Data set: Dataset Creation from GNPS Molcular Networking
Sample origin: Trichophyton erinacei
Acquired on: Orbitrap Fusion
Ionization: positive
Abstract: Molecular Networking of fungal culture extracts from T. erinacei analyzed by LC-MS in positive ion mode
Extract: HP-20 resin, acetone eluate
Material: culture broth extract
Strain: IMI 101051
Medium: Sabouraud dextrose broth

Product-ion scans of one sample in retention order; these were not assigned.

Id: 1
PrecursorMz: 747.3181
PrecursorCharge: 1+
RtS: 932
M/Z        int
---------------------
254.0001   57
436.1521   120
464.2731   127
465.0820   66
478.1931   62
532.4140   71
551.2211   115
560.2260   68
577.2550   88
606.2141   126
614.2350   55
622.3630   80
630.4641   66
632.3630   79
633.5021   116
634.3231   367
635.1451   79
648.4091   101
649.3611   252
650.3701   232
651.3530   118
658.1931   70
678.2610   98
679.3051   73
682.2700   55
701.2601   107
702.2740   98
710.1871   81
711.4081   78
718.2770   173
719.3411   999
720.4130   242
728.1880   328
729.2590   568
730.3040   330
731.3381   78

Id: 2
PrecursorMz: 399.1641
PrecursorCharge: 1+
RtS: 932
M/Z        int
---------------------
137.0800   14
143.0580   97
143.9970   22
171.0201   605
171.8510   41
173.1111   21
201.0450   20
229.0421   158
238.0701   71
240.9790   17
256.0781   192
258.0060   10
266.2200   20
268.0230   32
284.1490   999
285.1560   94
286.0401   740
286.8460   49
301.2830   11
301.8941   26
325.0461   60
327.0441   144
328.0491   14
338.0740   13
339.9240   16
353.2791   74
354.2040   10
363.2800   36
371.1761   519
372.0720   64
380.0080   13
381.0870   39
381.9960   15

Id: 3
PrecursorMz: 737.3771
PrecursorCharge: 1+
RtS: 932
M/Z        int
---------------------
271.0561   125
369.2931   50
380.1670   120
399.0600   56
409.2910   51
437.1220   80
438.1880   92
450.1800   66
454.0921   47
455.1270   67
464.0920   54
465.9561   74
467.2461   962
468.2460   152
482.3011   279
506.3451   59
513.2051   86
522.3911   140
537.2080   55
549.3141   127
550.2660   999
551.3121   298
555.1960   55
577.2281   50
622.4401   60
623.2710   147
624.2330   94
635.2551   163
652.3231   417
653.3871   117
663.3290   503
664.3181   297
668.3700   69
693.3511   179
719.3091   135
720.2880   320

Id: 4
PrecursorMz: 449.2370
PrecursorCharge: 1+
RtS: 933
M/Z        int
---------------------
143.0241   24
171.0561   238
171.9161   18
177.0581   18
178.2210   12
205.0820   43
273.1721   30
279.1241   821
280.0771   150
290.1221   58
291.2090   16
318.1591   999
319.1331   209
336.1861   191
337.1271   39
346.1390   21
403.2231   144
404.1461   39
413.9860   10
431.2220   171
432.1630   72

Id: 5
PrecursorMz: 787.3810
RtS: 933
M/Z        int
---------------------
262.1950   39
270.2891   89
278.1410   38
281.9641   43
298.1411   153
396.2391   79
397.1901   367
398.1111   47
482.4481   72
507.2590   47
508.3860   109
510.2860   398
560.2701   35
602.2580   34
610.3200   39
639.3280   45
642.2211   34
645.2720   260
654.4091   146
655.2850   48
669.0130   29
672.3301   75
673.2751   999
674.2151   72
675.0840   32
686.3760   29
727.0620   32
742.1891   73
750.1130   49
756.2120   58
758.2491   110
759.2430   77
768.3221   207
769.2801   266
770.3970   66
777.3910   70

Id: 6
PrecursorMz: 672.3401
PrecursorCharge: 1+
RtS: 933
M/Z        int
---------------------
318.3021   94
389.1850   80
418.1050   21
429.2041   40
431.3390   49
446.0171   23
447.2390   23
448.3011   40
457.1340   66
468.2640   22
502.2830   62
507.2180   28
510.2280   40
515.0910   54
523.8160   22
525.2271   82
531.2271   64
544.3951   328
545.2630   26
559.2170   286
560.1390   60
578.1151   56
583.1130   29
587.3251   56
590.2760   23
599.3580   40
600.3151   91
601.4410   69
616.2200   27
626.6930   20
627.3390   82
644.4120   795
645.3770   224
653.5361   39
654.2650   999
655.2920   305

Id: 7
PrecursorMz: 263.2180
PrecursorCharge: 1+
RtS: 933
M/Z        int
---------------------
167.1251   13
180.1810   86
181.1091   20
192.2171   17
193.1990   31
195.1551   25
206.2210   999
207.1330   473
208.0970   111
209.1280   13
217.1061   107
218.0701   23
219.1300   15
221.1371   145
222.0891   27
223.1351   27
232.1761   35
233.2111   50
234.1530   129
235.0950   625
236.0420   161
245.0771   57
246.0581   19

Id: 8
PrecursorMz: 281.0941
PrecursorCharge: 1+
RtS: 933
M/Z        int
---------------------
195.1170   28
221.2001   21
222.0900   649
223.0750   203
223.9611   23
235.1021   111
236.0841   14
250.0671   28
251.0990   242
252.0471   31
253.0610   19
263.1091   999
264.0891   161

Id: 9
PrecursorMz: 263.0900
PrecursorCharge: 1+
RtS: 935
M/Z        int
---------------------
180.0891   79
181.1101   18
193.0340   16
195.0800   23
205.0781   83
206.0560   999
207.0911   541
208.1201   148
209.0051   11
217.0901   106
218.0510   27
219.1281   15
220.1541   12
221.0600   135
222.0780   34
222.9680   32
232.0601   36
233.0781   47
234.1911   134
235.0730   547
236.0461   119
245.0051   76
246.1060   22

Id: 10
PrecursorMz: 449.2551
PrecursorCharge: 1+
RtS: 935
M/Z        int
---------------------
143.1030   49
171.0921   196
172.0750   11
205.0500   25
233.0620   11
279.1421   884
280.1031   173
290.0830   44
318.1721   999
319.1170   175
336.1141   148
337.1360   35
346.1021   20
403.2251   160
404.2151   33
431.2010   191
432.2101   49

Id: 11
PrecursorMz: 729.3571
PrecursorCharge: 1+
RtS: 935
M/Z        int
---------------------
339.1850   14
374.9020   14
392.1341   15
460.3260   25
475.1900   14
488.0620   18
503.1710   13
505.1220   13
514.3050   27
515.4061   43
531.2581   19
542.1880   13
559.3300   17
560.1251   17
571.3950   17
573.4741   24
582.2600   15
598.2580   40
599.0880   13
601.2650   70
616.2900   70
617.4041   21
627.4211   14
628.3050   15
632.2710   13
641.4880   20
654.2790   14
672.2471   28
673.3381   27
684.2781   20
693.4611   38
701.2690   309
702.3630   109
711.3260   999
712.2710   320
713.1570   31

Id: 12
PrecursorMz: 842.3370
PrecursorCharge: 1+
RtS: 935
M/Z        int
---------------------
430.9671   52
449.2271   59
473.3210   56
485.4361   50
500.1611   59
524.2150   59
559.2411   64
564.2330   417
565.2220   55
601.2200   70
654.1490   129
661.1910   54
664.8571   61
672.3531   71
701.6791   83
711.3781   151
712.4861   62
714.3840   105
728.3481   80
729.3621   74
730.3580   125
739.7860   50
766.0251   54
767.0270   80
776.0361   79
783.2460   53
789.8810   71
796.1141   79
797.4561   128
806.2980   145
814.3550   85
815.2900   144
823.2191   301
824.3820   999
825.3190   464
832.8140   52

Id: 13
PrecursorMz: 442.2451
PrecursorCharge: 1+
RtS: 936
M/Z        int
---------------------
194.1420   44
196.2151   28
208.1291   104
212.0470   50
226.0840   101
230.0501   63
236.1330   36
240.1571   37
244.1021   417
245.0810   52
253.2971   59
254.1341   999
255.1391   147
257.1591   99
270.2090   135
271.1861   37
311.1781   77
325.1610   55
329.1511   68
330.0570   30
339.1981   461
340.1631   45
353.1021   49
357.0041   66
367.2541   86
368.1431   34
379.1521   44
380.3210   29
388.2070   28
389.2371   27
397.2271   52
406.2250   95
407.1880   49
424.1651   220
425.2350   388
426.3430   66

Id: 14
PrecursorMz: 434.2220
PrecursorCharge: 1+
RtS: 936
M/Z        int
---------------------
245.0560   23
249.1140   12
263.1861   38
264.0941   18
275.2131   15
285.1650   10
303.1781   166
304.2461   35
313.1991   84
314.1080   27
317.2511   28
331.2151   221
332.1901   33
341.2350   28
345.1720   71
346.1320   22
359.1530   999
360.1670   272
387.9571   13
405.1730   11
406.2090   66
415.2131   15
416.1800   93
417.1931   20

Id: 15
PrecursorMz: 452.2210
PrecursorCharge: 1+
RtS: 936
M/Z        int
---------------------
281.1710   32
288.0850   33
293.2121   41
296.2251   47
303.2731   47
321.3331   32
337.1610   51
338.2220   60
339.0830   176
340.1611   81
348.2261   33
349.1411   45
350.0890   35
353.2310   88
365.3680   33
367.1590   43
369.1190   45
377.0700   84
379.1860   46
381.2141   56
382.0950   36
395.2370   38
404.2350   161
405.2620   86
406.2431   76
407.1821   130
408.2661   62
409.1320   32
415.0870   49
416.1251   61
423.1770   170
424.1501   276
425.0871   70
433.2641   391
434.2031   999
435.2440   280

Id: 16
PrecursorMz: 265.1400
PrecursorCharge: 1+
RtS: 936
M/Z        int
---------------------
120.0700   49
123.0950   65
145.9971   35
150.0200   34
163.0770   138
180.0151   75
180.9850   48
182.0611   104
183.0990   53
194.1351   36
195.1100   67
196.0221   88
197.0361   75
205.1371   61
206.0660   293
207.0831   607
208.0901   999
209.0891   512
210.0191   122
218.0570   75
219.1321   196
220.1180   122
221.0860   136
222.0511   122
223.1081   244
224.0671   105
230.0490   39
234.1470   52
235.1301   281
236.0811   430
237.0621   767
238.0421   324
239.1600   96
247.1901   301
248.1050   101
249.9390   74

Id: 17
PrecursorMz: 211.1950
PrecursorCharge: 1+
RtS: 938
M/Z        int
---------------------
167.0471   121
168.0271   18
169.1291   685
170.0911   77
185.1031   24
193.1381   999
194.0821   126
195.0741   16
205.0641   20
206.0771   16

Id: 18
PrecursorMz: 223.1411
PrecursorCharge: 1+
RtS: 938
M/Z        int
---------------------
167.0821   999
168.0661   116
168.9971   18
185.0811   180
186.0791   23
195.0241   348
195.9921   39
205.0791   59
206.0731   105
207.1221   13
213.0851   46

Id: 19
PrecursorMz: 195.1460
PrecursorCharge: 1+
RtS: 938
M/Z        int
---------------------
138.0721   27
165.0741   17
166.1661   69
167.0740   999
168.0901   77
169.1091   45
185.0750   231
191.0491   178
192.0670   356
192.9711   62

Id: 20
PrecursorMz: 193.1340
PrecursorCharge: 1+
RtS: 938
M/Z        int
---------------------
67.9641    16
70.0180    183
79.0211    17
81.1011    22
87.1100    47
98.0121    21
105.0681   466
105.9180   12
107.0811   321
121.0750   20
123.1471   51
133.0391   129
135.0811   45
136.9400   11
138.1480   73
145.9841   40
148.9881   48
150.0361   48
151.1050   67
152.0901   54
164.1121   143
165.0501   228
166.1780   320
166.9720   17
175.1711   999
176.0031   81
188.1590   24
189.2101   17
190.0721   65

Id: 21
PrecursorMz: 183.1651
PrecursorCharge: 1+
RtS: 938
M/Z        int
---------------------
70.0541    65
72.0200    18
86.0791    30
110.1360   11
126.0701   10
127.0361   109
136.0590   12
138.1721   935
139.0720   64
155.1701   999
156.0830   76
178.0130   10

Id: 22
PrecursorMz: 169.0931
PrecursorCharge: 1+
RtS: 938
M/Z        int
---------------------
111.9790   231
122.1321   488
128.0800   90
140.0400   999
141.0810   589
150.9800   449
152.9520   123
154.9300   174
162.0500   84
162.9691   218
163.9541   703
164.9890   775
165.8730   100

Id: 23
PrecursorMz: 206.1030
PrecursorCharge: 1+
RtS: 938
M/Z        int
---------------------
90.9780    28
97.0160    30
118.0710   43
120.0210   32
123.0700   50
128.0480   30
136.0580   44
144.9410   38
146.1890   51
149.1150   71
151.0331   107
151.9561   117
159.0000   112
161.9290   57
163.1150   36
163.9080   48
166.9711   154
176.9810   175
178.0351   277
179.0800   284
180.0810   999
181.0630   192
188.0671   405
189.0370   69
190.1861   115
191.1340   30
192.1560   217
192.9091   258
199.9140   112
203.1780   124

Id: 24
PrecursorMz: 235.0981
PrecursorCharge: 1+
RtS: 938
M/Z        int
---------------------
120.0210   32
121.0831   13
166.0631   34
167.1140   38
179.0831   35
180.1160   84
181.1520   12
188.0990   14
190.1281   15
191.0610   10
192.1761   23
193.0610   114
194.1071   19
194.9590   28
205.0881   126
206.0951   999
207.0791   869
208.0680   277
208.8280   16
215.8821   17
217.0730   185
218.0911   54
219.0061   19
220.0781   21

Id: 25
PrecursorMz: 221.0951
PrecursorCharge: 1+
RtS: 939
M/Z        int
---------------------
94.0301    66
106.0730   19
120.1110   25
134.8980   23
138.1760   45
148.0361   51
150.0511   68
151.0620   24
162.1720   31
162.9450   24
164.0650   133
164.9930   50
166.9541   30
167.9560   21
174.1350   34
175.0991   36
175.9110   35
178.1791   122
179.0270   66
188.1260   44
191.9920   193
193.1521   618
194.0931   342
195.0340   109
202.9601   53
204.1751   19
215.1131   374
216.1021   999
217.0440   454
217.9970   199

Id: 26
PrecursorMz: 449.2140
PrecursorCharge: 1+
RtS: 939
M/Z        int
---------------------
143.0611   55
171.1011   237
171.9711   14
177.1450   12
205.0481   36
233.1481   23
279.1511   891
280.1120   133
290.1190   57
318.1021   999
319.1001   199
336.1761   211
337.1041   35
346.1971   27
403.2110   160
404.1691   59
431.1801   253
432.0921   24

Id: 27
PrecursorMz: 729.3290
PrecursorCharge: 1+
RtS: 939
M/Z        int
---------------------
347.0080   11
375.1351   25
446.3130   27
460.9501   21
488.1201   25
505.4701   20
514.2040   33
541.4020   19
543.3470   22
559.1871   32
560.3820   17
574.1080   29
582.1561   45
583.1770   24
598.2031   38
599.2751   32
601.2891   64
602.5110   23
616.1830   56
617.2040   19
628.1331   25
630.1320   14
640.3650   20
654.1880   30
684.2410   49
693.3410   10
700.2061   22
701.3000   322
702.2621   103
702.9360   13
710.3660   24
711.3531   999
712.3401   415
713.5170   26

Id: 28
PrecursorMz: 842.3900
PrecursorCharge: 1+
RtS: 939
M/Z        int
---------------------
359.1100   102
485.1851   85
521.0680   103
522.9781   92
564.2690   594
565.2220   130
601.5690   73
619.8461   82
654.2690   297
655.2210   76
684.2531   92
694.9041   87
710.0461   89
711.0751   139
727.1750   100
728.3091   220
729.4540   236
744.0121   83
756.3450   71
772.4821   69
783.2560   73
786.3310   89
797.1841   126
798.3890   84
801.1310   111
805.2870   132
806.4340   113
810.4051   91
813.3981   173
814.3600   239
815.2191   128
823.2430   224
824.2991   999
825.3851   583
826.6320   81
829.4490   70

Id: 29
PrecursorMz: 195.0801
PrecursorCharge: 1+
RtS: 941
M/Z        int
---------------------
126.0910   13
138.0071   33
148.0781   26
153.0150   10
167.0841   999
168.0080   97
177.0491   15
177.9401   19
185.0491   252
185.9901   14

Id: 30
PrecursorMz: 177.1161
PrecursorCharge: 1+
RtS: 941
M/Z        int
---------------------
96.1060    12
105.1251   119
110.1250   16
121.0301   626
122.0571   50
134.0420   37
135.0401   38
148.0231   109
149.1571   78
150.0380   39
151.1041   15
159.0880   59
160.0021   999
160.9711   135

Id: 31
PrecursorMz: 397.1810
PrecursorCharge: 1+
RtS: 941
M/Z        int
---------------------
175.1561   18
189.0530   11
191.1851   83
203.0451   147
204.1691   14
245.0390   12
253.1270   20
265.0560   75
266.1161   17
271.1440   10
277.0630   12
279.1290   13
281.1141   999
282.0800   186
282.9051   17
287.0410   19
295.0951   15
305.0870   160
305.9631   29
313.0921   11
319.0500   32
320.9300   13
323.1951   10
349.1781   12
350.1371   21
351.1601   43
361.1971   23
362.2750   14
367.0851   11
368.1880   49
369.1771   79
370.2031   29
378.1291   78
379.1690   294
380.1251   96

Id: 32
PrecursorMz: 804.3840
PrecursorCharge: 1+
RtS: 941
M/Z        int
---------------------
284.1340   80
320.0150   82
380.1301   201
391.2800   94
408.1771   259
419.1130   153
476.1801   530
477.2531   161
484.0391   97
493.2841   437
516.1890   92
521.1680   901
522.1281   404
536.2841   86
562.3340   91
589.2480   592
590.1100   99
631.2140   80
634.2610   220
635.3301   116
690.2661   185
691.3181   715
692.3270   297
707.4091   103
732.3671   137
741.8600   105
759.2640   98
760.1930   79
767.1850   119
768.2861   89
776.3180   662
777.4180   445
785.2811   323
786.2590   999
787.2471   569
794.5100   80

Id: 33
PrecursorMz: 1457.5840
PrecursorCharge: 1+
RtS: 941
M/Z        int
---------------------
431.0640   20
502.2040   11
562.1891   20
588.1020   18
729.2120   10
747.4160   11
773.4001   57
785.2800   73
803.2780   84
810.5030   13
898.3990   16
916.3660   31
958.4510   13
1215.4860  20
1233.4170  39
1272.5321  19
1277.4510  17
1295.5280  92
1343.7791  14
1345.2970  13
1357.6780  11
1373.5131  210
1375.5140  38
1385.5581  278
1402.5131  32
1403.5811  999
1404.2921  48
1405.1090  18
1421.4921  136
1437.9860  12
1438.7040  30
1439.5431  352
1440.3750  21

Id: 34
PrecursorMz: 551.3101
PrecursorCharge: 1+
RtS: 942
M/Z        int
---------------------
364.0040   29
383.0540   29
387.1721   26
393.1320   58
405.2821   33
406.0320   25
419.2461   26
433.1030   31
435.1171   30
436.0811   27
437.2830   69
438.1830   60
439.0930   43
451.1880   55
452.2341   46
453.3270   37
455.1660   48
479.1720   27
487.0471   27
494.3451   29
504.3010   36
505.1861   80
506.2841   58
507.3241   25
514.1940   54
515.2891   48
516.1421   45
518.7560   36
521.1561   33
522.3181   171
523.2090   128
524.2080   100
532.2441   208
533.3320   999
534.3240   457
535.2190   27

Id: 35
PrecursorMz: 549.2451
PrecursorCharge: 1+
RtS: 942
M/Z        int
---------------------
340.1630   56
349.2171   58
356.9730   62
382.0080   63
399.1041   76
401.1051   61
403.1170   68
407.9801   54
419.1920   148
424.1940   52
425.1200   56
434.1971   54
435.2101   215
436.1660   288
437.3361   66
447.2570   71
448.0750   74
451.1400   61
452.2431   131
453.0351   61
457.1340   62
466.1721   63
475.0430   58
493.0481   67
502.0990   67
503.1540   175
504.1941   158
505.0951   107
513.2560   98
517.2650   90
521.2291   999
522.2281   482
531.2530   630
532.2671   691
533.3210   120
540.2740   75

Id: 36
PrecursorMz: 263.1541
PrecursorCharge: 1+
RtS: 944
M/Z        int
---------------------
166.9200   15
177.1230   26
180.1261   65
180.9931   27
183.0091   12
189.9530   16
192.1331   17
193.1250   22
194.1331   12
195.1181   56
196.0491   13
205.0791   103
206.1051   999
207.1281   516
208.1170   146
217.1091   75
218.1810   36
219.1781   16
220.0281   25
221.0651   167
221.9381   21
223.0661   40
232.0311   38
233.0461   47
234.1051   144
235.1171   574
236.1071   198
236.9500   22
245.0791   82
246.0521   29

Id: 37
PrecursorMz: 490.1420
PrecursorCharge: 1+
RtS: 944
M/Z        int
---------------------
233.0750   13
261.1071   40
279.1060   22
281.1230   43
291.0951   14
309.0871   224
310.0690   48
327.0881   121
328.0661   24
396.1391   25
415.2050   12
426.1421   23
427.1190   14
441.4160   11
442.1460   999
443.1160   264
444.1190   264
445.1341   66
446.1060   20
454.0881   38
462.1761   18
471.3291   28
472.1090   447
473.1130   123

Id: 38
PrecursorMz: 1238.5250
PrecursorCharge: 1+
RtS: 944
M/Z        int
---------------------
549.3301   59
601.1871   42
620.3361   63
637.2950   59
638.2941   55
672.2031   74
711.2571   39
729.2811   45
730.3481   45
807.3791   46
809.5090   57
951.3950   35
955.3771   68
994.5110   111
997.4800   59
1012.3741  112
1051.4491  39
1068.4851  109
1092.5780  47
1107.4620  69
1108.4481  68
1109.5570  35
1110.5240  83
1111.4000  48
1125.4761  114
1126.4041  49
1167.5970  44
1192.5200  36
1202.5420  59
1203.4890  70
1209.5770  82
1210.5310  366
1211.5640  123
1219.4971  271
1220.5211  999
1221.6021  480

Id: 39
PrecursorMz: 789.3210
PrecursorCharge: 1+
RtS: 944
M/Z        int
---------------------
318.2740   19
431.1810   31
432.3391   23
460.3900   21
470.1030   18
488.1951   47
489.2450   21
529.3250   11
573.2921   297
574.2311   128
583.2020   26
600.3911   15
601.3020   999
602.2671   309
603.1230   16
714.2590   25
771.2281   26

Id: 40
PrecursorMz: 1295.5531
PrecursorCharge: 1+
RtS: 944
M/Z        int
---------------------
640.1940   44
695.3391   43
718.3940   45
786.3810   65
808.5701   54
842.5270   37
848.3810   39
865.3801   59
866.3531   66
883.4030   76
884.3741   76
923.3600   45
958.5090   45
1012.3411  103
1013.3530  38
1054.4050  46
1107.4630  60
1124.4010  38
1125.5331  43
1164.4351  77
1165.4541  56
1166.4851  56
1167.4851  59
1181.5221  46
1182.4561  143
1183.4930  84
1225.5350  54
1249.5420  64
1259.6931  87
1260.4611  50
1266.6991  111
1267.6400  188
1268.4180  74
1276.5520  350
1277.5560  999
1278.5730  552
